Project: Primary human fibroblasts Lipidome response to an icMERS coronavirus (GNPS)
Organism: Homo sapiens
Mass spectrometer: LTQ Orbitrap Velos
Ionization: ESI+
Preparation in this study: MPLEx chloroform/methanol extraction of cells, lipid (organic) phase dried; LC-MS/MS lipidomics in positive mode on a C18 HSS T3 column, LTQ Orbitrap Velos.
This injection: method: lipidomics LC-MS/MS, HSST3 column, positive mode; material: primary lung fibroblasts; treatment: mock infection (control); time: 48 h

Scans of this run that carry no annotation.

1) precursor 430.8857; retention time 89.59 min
208.9985|10%, 210.9886|6%
311.3397|7%, 318.9370|51%
320.9243|100%, 341.0613|8%
342.0679|16%, 343.0617|29%
413.3949|12%

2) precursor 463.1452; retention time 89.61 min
179.0025|9%, 291.2332|5%
389.3589|5%, 403.3367|9%
405.4347|11%, 427.4276|5%
444.5167|9%, 445.6688|84%
446.3037|100%, 447.0066|6%
454.6553|5%

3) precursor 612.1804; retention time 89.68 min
149.0449|28%, 221.0842|31%
223.0809|14%, 239.0946|18%
285.0096|31%, 286.0099|10%
287.0065|24%, 299.0620|20%
301.0591|16%, 355.0700|63%
356.0706|34%, 357.0674|100%
402.9829|13%, 417.0352|11%

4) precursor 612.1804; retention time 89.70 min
281.1104|5%, 283.2263|5%
355.1432|53%, 356.1441|35%
357.1419|100%, 579.2967|8%
594.6025|8%, 595.4446|11%

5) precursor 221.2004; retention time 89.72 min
95.0425|7%, 104.1290|4%
118.1570|20%, 137.1479|8%
151.0938|5%, 157.8947|4%
161.1515|27%, 162.1341|9%
175.1965|14%, 179.1057|18%
180.0681|7%, 193.1421|18%
203.1831|100%, 204.9733|9%

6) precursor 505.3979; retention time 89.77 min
251.2216|9%, 281.1733|11%
283.1529|14%, 417.4138|6%
445.4895|21%, 447.4605|22%
448.3542|16%, 459.5291|8%
461.4796|7%, 471.4603|7%
487.5155|100%, 488.4071|28%
489.2217|10%, 496.8684|25%

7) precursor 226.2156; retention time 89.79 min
141.1143|25%, 150.1410|15%
166.0975|100%, 167.1196|74%
184.1012|8%, 209.1955|14%

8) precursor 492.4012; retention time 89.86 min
343.3404|11%, 345.0303|8%
407.2658|13%, 429.4219|9%
432.3337|24%, 433.2395|21%
434.3646|11%, 447.4591|80%
449.3413|8%, 456.4790|17%
457.4227|19%, 474.5085|100%
475.4159|38%, 483.7859|11%

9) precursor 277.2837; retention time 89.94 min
132.1468|37%, 146.1432|100%
146.8090|11%, 203.2108|8%
259.2513|12%, 260.2254|4%

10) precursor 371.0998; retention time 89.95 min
149.0447|31%, 151.0417|14%
167.0560|8%, 169.0512|5%
266.9987|14%, 268.9778|4%
281.0527|6%, 283.0491|8%
285.0093|100%, 299.0625|12%
301.0578|14%, 352.3907|10%
355.0697|41%

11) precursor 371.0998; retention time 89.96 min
259.1457|11%, 283.1588|5%
353.4133|4%, 355.1106|100%

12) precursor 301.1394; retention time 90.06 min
111.0179|27%, 149.1543|22%
179.1606|17%, 195.1987|47%
198.2252|14%, 199.1918|33%
205.1275|14%, 223.2061|14%
227.2123|29%, 258.1115|21%
259.2933|49%, 267.2890|19%
273.3075|45%, 284.3405|100%
